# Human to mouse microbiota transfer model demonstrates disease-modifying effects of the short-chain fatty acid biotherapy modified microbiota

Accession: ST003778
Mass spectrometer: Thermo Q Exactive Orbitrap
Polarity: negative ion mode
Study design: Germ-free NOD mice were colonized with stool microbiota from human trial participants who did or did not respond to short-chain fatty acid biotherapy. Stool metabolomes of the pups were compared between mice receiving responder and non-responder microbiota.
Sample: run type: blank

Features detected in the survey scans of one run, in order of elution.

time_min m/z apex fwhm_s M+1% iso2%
18.19 346.8762 7.2e4 44 - -
18.19 535.2891 4.0e4 56 - -
18.19 583.7477 3.5e4 6 - -
18.21 294.9034 8.6e4 43 - -
18.21 391.8404 6.8e4 23 - -
18.21 347.8592 4.6e4 21 - -
18.21 232.9245 3.7e4 51 - -
18.22 235.9043 1.0e5 45 - -
18.22 227.9157 9.5e4 43 - -
18.22 380.8463 4.2e4 41 - -
18.22 464.8178 3.7e4 39 - -
18.22 238.9133 3.6e4 25 - -
18.22 586.7538 3.3e4 24 - -
18.24 334.8960 7.6e4 39 - -
18.24 353.8761 3.8e4 32 - -
18.24 504.7929 3.4e4 23 - -
18.26 173.9572 5.5e4 64 - -
18.26 203.9288 3.4e4 40 - -
18.27 317.8655 3.7e4 37 - -
18.27 553.7660 3.3e4 12 - -
18.29 255.9000 1.2e5 46 - -
18.29 626.7352 3.5e4 6 - -
18.30 352.8937 5.1e4 37 - -
18.30 309.8785 3.9e4 48 - -
18.30 221.0819 3.6e4 187 - -
18.32 387.8345 3.8e4 27 - -
18.34 286.8922 4.3e4 38 - -
18.37 314.8575 4.3e4 30 - -
18.37 94.9904 4.0e4 35 - -
18.38 376.8387 4.7e4 32 - -
18.38 348.8544 3.9e4 27 - -
18.38 371.8599 3.5e4 13 - -
18.40 351.8650 4.1e4 31 - -
18.40 319.8753 3.8e4 51 - -
18.40 94.9695 3.5e4 7 - -
18.42 288.1564 6.3e4 144 - -
18.42 379.8472 4.5e4 13 - -
18.42 386.8365 4.4e4 121 - -
18.42 429.8225 4.1e4 41 - -
18.42 315.8698 3.8e4 28 - -
18.42 520.7678 3.4e4 36 - -
18.43 409.8239 5.1e4 26 - -
18.43 178.8151 4.2e4 187 - -
18.43 318.8782 4.1e4 39 - -
18.43 334.8534 3.9e4 48 - -
18.46 142.9171 9.9e4 271 - -
18.46 211.9175 4.1e4 46 - -
18.46 440.8158 4.0e4 14 - -
18.46 281.8702 3.4e4 70 - -
18.48 208.9347 6.4e4 56 - -
18.48 107.9340 3.6e4 134 - -
18.50 359.8512 5.2e4 35 - -
18.50 368.8500 3.5e4 19 - -
18.50 395.8216 3.4e4 27 - -
18.50 447.8042 3.3e4 11 - -
18.51 436.8356 4.0e4 39 - -
18.51 572.7505 3.4e4 14 - -
18.51 451.8123 3.3e4 26 - -
18.56 291.8675 3.9e4 46 - -
18.61 240.8796 7.1e4 67 - -
18.61 94.9869 3.4e4 15 - -
18.63 276.8470 5.0e4 34 - -
18.63 340.8272 4.1e4 65 - -
18.63 486.7818 3.7e4 65 - -
18.64 94.9739 3.5e4 48 - -
18.66 402.8046 6.2e4 21 - -
18.67 210.9080 6.2e4 51 - -
18.67 382.8119 4.4e4 26 - -
18.69 278.8701 6.9e4 24 - -
18.69 298.8723 5.8e4 49 - -
18.69 96.9530 4.5e4 5 - -
18.69 322.8884 4.5e4 102 - -
18.71 120.9377 7.3e4 30 - -
18.71 359.8284 3.6e4 13 - -
18.72 500.7693 3.6e4 13 - -
18.74 312.8459 3.6e4 28 - -
18.75 360.8194 8.2e4 31 - -
18.75 212.9138 4.1e4 166 - -
18.75 314.8779 3.6e4 20 - -
18.77 136.9525 1.3e5 35 - -
18.77 174.9084 9.6e4 62 - -
18.77 494.7627 4.4e4 21 - -
18.77 230.8964 4.1e4 40 - -
18.77 154.9133 3.6e4 41 - -
18.77 316.8401 3.5e4 33 - -
18.77 514.7557 3.4e4 16 - -
18.77 149.0090 3.3e4 215 - -
18.79 294.8484 1.2e5 31 - -
18.79 318.8633 5.0e4 25 - -
18.79 330.8419 3.9e4 28 - -
18.80 336.8604 1.0e5 25 - -
18.80 396.7867 8.3e4 23 - -
18.80 97.9594 6.6e4 29 - -
18.80 238.8786 6.4e4 27 - -
18.80 400.8123 6.2e4 33 - -
18.82 254.8552 1.3e5 26 - -
18.82 242.9042 1.1e5 74 - -
18.82 374.8043 6.3e4 21 - -
18.82 138.9370 5.4e4 27 - -
18.82 271.8715 4.1e4 35 - -
18.82 478.7911 3.4e4 12 - -
18.83 380.8204 8.2e4 36 - -
18.83 96.9500 7.7e4 9 - -
18.83 232.8736 6.7e4 25 - -
18.83 358.8422 5.4e4 16 - -
18.83 274.8555 4.5e4 65 - -
18.83 352.8388 3.7e4 58 - -
18.83 472.7745 3.4e4 9 - -
18.83 151.0399 3.3e4 209 - -
18.85 300.8653 8.1e4 37 - -
18.87 216.8970 4.9e4 24 - -
18.88 292.8565 5.7e4 70 - -
18.88 358.8282 5.2e4 22 - -
18.88 308.8618 3.4e4 34 - -
18.90 96.9536 5.1e4 14 - -
18.93 377.8353 3.5e4 23 - -
18.95 324.8525 1.2e5 123 - -
18.95 282.8969 7.8e4 105 - -
18.95 280.8720 7.4e4 64 - -
18.95 226.8855 4.9e4 50 - -
18.95 250.9002 3.9e4 60 - -
18.95 283.8797 3.7e4 50 - -
18.98 364.8462 1.0e5 131 - -
18.99 276.8797 3.3e4 19 - -
19.03 424.7991 5.3e4 8 - -
19.03 88.9879 4.4e4 33 - -
19.04 405.8196 3.6e4 14 - -
19.06 290.8932 6.1e4 118 - -
19.08 304.8602 3.5e4 97 - -
19.08 335.8677 3.5e4 34 - -
19.09 265.8955 7.1e4 115 - -
19.09 253.8880 6.6e4 156 - -
19.09 459.7977 3.3e4 6 - -
19.12 273.8838 7.0e4 120 - -
19.16 531.2551 3.9e4 58 - -
19.16 540.7605 3.6e4 32 - -
19.17 550.7601 4.1e4 28 - -
19.17 436.8350 4.0e4 82 - -
19.19 430.8167 8.8e4 135 - -
19.19 367.8382 3.7e4 38 - -
19.19 516.7909 3.5e4 67 - -
19.20 314.8580 3.4e4 19 - -
19.22 522.7762 3.3e4 37 - -
19.24 306.8696 8.5e4 83 - -
19.24 220.9021 6.2e4 62 - -
19.25 294.9036 7.8e4 82 - -
19.25 535.2886 3.4e4 69 - -
19.27 488.7773 3.4e4 10 - -
19.32 334.8962 7.8e4 81 - -
19.32 337.8593 4.1e4 93 - -
19.32 458.8009 4.1e4 31 - -
19.33 312.9156 3.5e4 81 - -
19.36 489.3030 7.1e4 62 - -
19.36 356.8420 5.0e4 82 - -
19.36 504.7924 4.8e4 104 - -
19.38 315.8689 5.4e4 100 - -
19.38 532.7726 3.3e4 43 - -
19.40 146.9658 9.1e4 74 - -
19.41 286.8901 4.0e4 33 - -
19.41 490.7899 3.8e4 28 - -
19.41 373.8310 3.3e4 24 - -
19.43 310.8770 5.8e4 73 - -
19.43 488.3087 5.6e4 58 - -
19.43 418.8241 3.7e4 33 - -
19.43 293.8646 3.3e4 13 - -
19.44 533.2521 4.6e4 23 - -
19.44 329.8746 4.1e4 55 - -
19.44 390.8412 3.3e4 24 - -
19.46 536.7820 4.7e4 86 - -
19.46 482.8016 4.1e4 21 - -
19.46 387.8344 3.8e4 52 - -
19.48 379.8469 5.0e4 40 - -
19.48 284.8956 4.3e4 172 - -
19.48 521.7783 3.6e4 20 - -
19.49 514.7902 4.3e4 103 - -
19.49 100.9730 4.3e4 22 - -
19.49 276.8925 4.2e4 94 - -
19.49 512.7820 3.3e4 31 - -
19.51 312.8996 7.4e4 120 - -
19.51 359.8505 5.6e4 48 - -
19.51 398.8269 4.3e4 52 - -
19.52 330.8709 1.1e5 119 - -
19.52 341.8680 7.4e4 100 - -
19.52 334.8536 3.5e4 76 - -
19.52 283.8802 3.5e4 19 - -
19.52 501.7842 3.4e4 18 - -
19.54 500.8149 3.7e4 93 - -
19.57 410.8230 6.1e4 97 - -
19.57 291.8951 5.6e4 92 - -
19.57 248.9270 4.9e4 126 - -
19.57 447.8049 3.3e4 28 - -
19.62 326.8659 5.8e4 98 - -
19.62 309.8783 4.8e4 70 - -
19.62 421.8331 4.0e4 103 - -
19.64 429.8212 5.2e4 112 - -
19.65 550.7568 3.4e4 10 - -
19.67 140.9192 9.6e4 225 - -
19.67 318.8779 5.1e4 68 - -
19.67 370.8442 3.4e4 12 - -
19.69 572.7520 3.8e4 30 - -
19.70 371.8597 3.7e4 60 - -
19.72 578.7669 3.6e4 7 - -
19.73 400.8672 4.4e4 72 - -
19.75 376.8378 4.9e4 84 - -
19.77 368.8703 3.6e4 87 - -
19.78 308.8817 9.4e4 123 - -
19.78 198.9547 6.5e4 303 - -
19.78 383.8525 4.5e4 92 - -
19.78 335.8673 3.9e4 12 - -
19.80 442.8257 4.4e4 39 - -
19.80 525.7847 3.3e4 35 - -
19.81 369.8497 5.0e4 45 - -
19.81 250.9204 3.4e4 90 - -
19.83 434.8425 7.0e4 113 - -
19.83 437.8071 3.4e4 54 - -
19.85 238.9131 3.9e4 70 - -
19.86 350.8682 1.0e5 122 - -
19.86 503.7952 4.5e4 53 - -
19.86 274.8808 3.5e4 104 - -
19.86 486.8090 3.3e4 7 - -
19.88 353.8760 4.6e4 82 - -
19.88 616.7412 4.4e4 32 - -
19.88 387.8333 3.6e4 10 - -
19.89 299.8813 3.8e4 32 - -
19.89 426.8116 3.7e4 35 - -
19.91 368.8500 5.3e4 62 - -
19.91 510.7769 3.7e4 10 - -
19.91 439.8166 3.5e4 63 - -
19.93 300.8936 8.1e4 94 - -
19.93 306.8985 6.8e4 149 - -
19.93 333.8800 6.1e4 54 - -
19.93 416.8154 3.7e4 14 - -
19.93 719.6990 3.5e4 11 - -
19.94 525.7853 3.9e4 34 - -
19.96 349.8549 5.1e4 33 - -
19.96 248.4127 4.0e4 79 - -
19.96 451.8116 3.4e4 83 - -
19.97 394.8501 1.3e5 129 - -
19.97 352.8938 5.1e4 105 - -
19.97 351.8641 4.7e4 82 - -
19.97 594.7444 4.7e4 12 - -
19.97 401.8370 4.5e4 63 - -
19.99 478.8213 3.5e4 28 - -
19.99 399.8280 3.3e4 25 - -
20.01 471.8065 3.7e4 84 - -
20.04 596.7540 3.7e4 28 - -
20.05 414.8449 3.6e4 77 - -
20.05 530.7648 3.6e4 94 - -
20.05 307.1511 3.4e4 54 - -
20.07 578.7679 3.4e4 19 - -
20.09 227.9156 1.4e5 218 - -
20.09 181.9588 4.7e4 264 - -
20.09 453.8223 4.5e4 136 - -
20.10 361.8638 5.4e4 112 - -
20.12 338.8591 1.1e5 164 - -
20.12 408.8284 5.1e4 42 - -
20.12 490.7898 4.1e4 22 - -
20.13 391.8405 5.5e4 78 - -
20.13 494.7977 5.2e4 170 - -
20.15 245.9003 5.7e4 172 - -
20.15 492.7979 4.7e4 31 - -
20.18 370.8647 5.8e4 108 - -
20.18 278.8812 3.7e4 160 - -
20.20 422.8327 5.0e4 61 - -
20.20 479.7932 3.9e4 81 - -
20.20 572.7519 3.7e4 32 - -
20.20 267.9079 3.6e4 74 - -
20.23 247.9309 3.3e4 93 - -
20.25 323.8574 5.1e4 152 - -
20.26 710.7006 4.1e4 21 - -
20.26 298.8726 3.8e4 6 - -
20.26 689.7066 3.7e4 12 - -
20.26 342.8795 3.4e4 36 - -
20.30 604.7431 3.4e4 49 - -
20.31 574.7595 3.6e4 23 - -
20.31 512.7819 3.4e4 37 - -
20.31 228.4163 3.4e4 91 - -
20.33 403.8491 4.3e4 65 - -
20.33 115.0036 3.5e4 86 - -
20.34 544.7688 3.6e4 12 - -
20.34 238.9131 3.4e4 12 - -
20.34 406.8157 3.3e4 14 - -
20.36 556.7745 4.2e4 20 - -
20.36 583.7512 3.7e4 9 - -
20.36 627.7437 3.4e4 12 - -
20.36 469.7965 3.4e4 60 - -
20.38 348.8547 4.6e4 37 - -
20.38 483.7994 4.1e4 165 - -
20.38 501.7847 3.4e4 39 - -
20.38 616.7415 3.3e4 43 - -
20.39 550.7610 3.9e4 8 - -
20.41 286.8930 7.4e4 41 - -
20.42 450.8147 7.1e4 188 - -
20.44 286.9220 5.1e4 118 - -
20.44 564.7641 3.7e4 36 - -
20.46 255.9004 1.4e5 219 - -
20.46 472.8042 4.7e4 100 - -
20.46 486.8098 4.0e4 21 - -
20.46 560.7553 3.3e4 18 - -
20.47 592.7439 3.4e4 8 - -
20.49 358.8555 8.4e4 125 - -
20.49 554.7684 3.8e4 33 - -
20.49 594.7461 3.7e4 36 - -
20.49 298.3861 3.6e4 96 - -
20.49 475.8118 3.4e4 77 - -
20.50 187.0974 3.5e4 197 - -
20.54 209.0091 3.4e4 8 - -
20.55 411.8369 4.8e4 78 - -
20.55 204.9297 3.5e4 42 - -
20.55 90.9810 3.5e4 31 - -
20.57 202.9183 8.6e4 179 - -
20.57 303.8612 5.0e4 128 - -
20.57 441.8144 4.3e4 110 - -
20.58 534.7835 3.8e4 35 - -
20.58 493.7970 3.7e4 7 - -
20.58 401.8370 3.7e4 50 - -
20.60 614.7378 4.1e4 46 58 -
20.60 503.7947 3.9e4 132 - -
20.60 533.7742 3.6e4 79 - -
20.62 281.9067 3.3e4 9 - -
20.63 522.7775 4.1e4 16 - -
20.63 495.8059 3.4e4 43 - -
20.63 414.8443 3.4e4 39 - -
20.63 617.7456 3.3e4 16 - -
20.63 452.8132 3.3e4 7 - -
20.65 575.7608 3.6e4 40 - -
20.66 232.9242 4.4e4 206 - -
20.66 373.8297 3.6e4 15 - -
20.71 340.8701 4.4e4 128 - -
20.73 468.7955 3.3e4 26 - -
20.74 372.8556 4.2e4 59 - -
20.76 257.9097 4.3e4 176 - -
20.76 100.9729 4.0e4 123 - -
20.78 220.1786 3.8e4 98 - -
20.78 546.7754 3.4e4 39 - -
20.79 545.7794 3.6e4 24 - -
20.81 433.8265 4.3e4 94 - -
20.82 206.9375 5.4e4 26 - -
20.82 461.8089 4.6e4 90 - -
20.82 390.8400 4.2e4 9 - -
20.84 400.8403 5.9e4 95 - -
20.87 564.7624 3.9e4 24 - -
20.89 356.8609 4.4e4 44 - -
20.90 270.8754 4.8e4 117 - -
20.90 553.7668 3.3e4 39 - -
20.92 511.7822 4.8e4 171 - -
20.92 317.8816 4.2e4 150 - -
20.92 242.8912 4.0e4 107 - -
20.92 455.7920 3.8e4 5 - -
20.94 274.8951 3.7e4 128 - -
20.95 440.8153 4.5e4 100 - -
20.95 418.8236 4.4e4 39 - -
20.95 552.7607 3.8e4 17 - -
20.95 550.7591 3.8e4 51 - -
21.00 313.8601 4.7e4 213 - -
21.00 204.9306 4.2e4 23 - -
21.00 410.8237 3.7e4 35 - -
21.02 510.7754 3.4e4 70 - -
21.03 345.8456 5.2e4 97 - -
21.03 390.8413 3.4e4 9 - -
21.05 490.7887 3.5e4 44 - -
21.08 297.8853 1.3e5 337 - -
21.08 226.8854 3.6e4 203 - -
21.10 339.8710 7.0e4 165 - -
21.10 460.8081 3.3e4 41 - -
21.11 530.7660 3.4e4 29 - -
21.13 572.7526 4.6e4 29 46 -
21.13 492.7973 4.4e4 108 - -
21.15 500.7856 4.1e4 37 - -
21.15 373.8295 3.3e4 12 - -
21.16 262.8875 5.5e4 111 - -
21.18 353.8331 4.3e4 13 - -
21.18 359.8668 3.9e4 81 - -
21.18 382.8445 3.6e4 25 - -
21.19 212.9147 3.6e4 58 - -
21.19 304.9201 3.3e4 150 - -
21.23 333.8796 5.0e4 7 - -
21.24 442.8253 4.7e4 135 - -
21.24 312.8600 4.3e4 122 - -
21.24 480.7916 3.9e4 44 - -
21.26 624.7342 3.4e4 8 - -
21.29 142.9630 8.1e4 476 - -
21.29 373.8298 3.4e4 10 - -
21.29 405.8196 3.3e4 66 - -
21.29 634.7263 3.3e4 7 - -
21.31 267.9077 3.3e4 13 - -
21.31 616.7409 3.3e4 9 - -
21.32 468.7961 4.0e4 17 - -
21.34 250.8794 3.7e4 119 - -
21.35 141.9660 6.6e4 467 - -
21.35 614.7367 4.3e4 18 - -
21.35 394.8223 3.4e4 9 - -
21.39 223.9250 4.9e4 98 - -
21.40 295.8736 5.8e4 68 - -
21.40 365.8410 5.2e4 40 - -
21.40 512.7843 3.7e4 21 - -
21.40 348.3590 3.3e4 99 - -
21.42 554.7679 4.4e4 39 - -
21.42 525.7835 4.2e4 44 - -
21.42 247.9306 3.3e4 12 - -
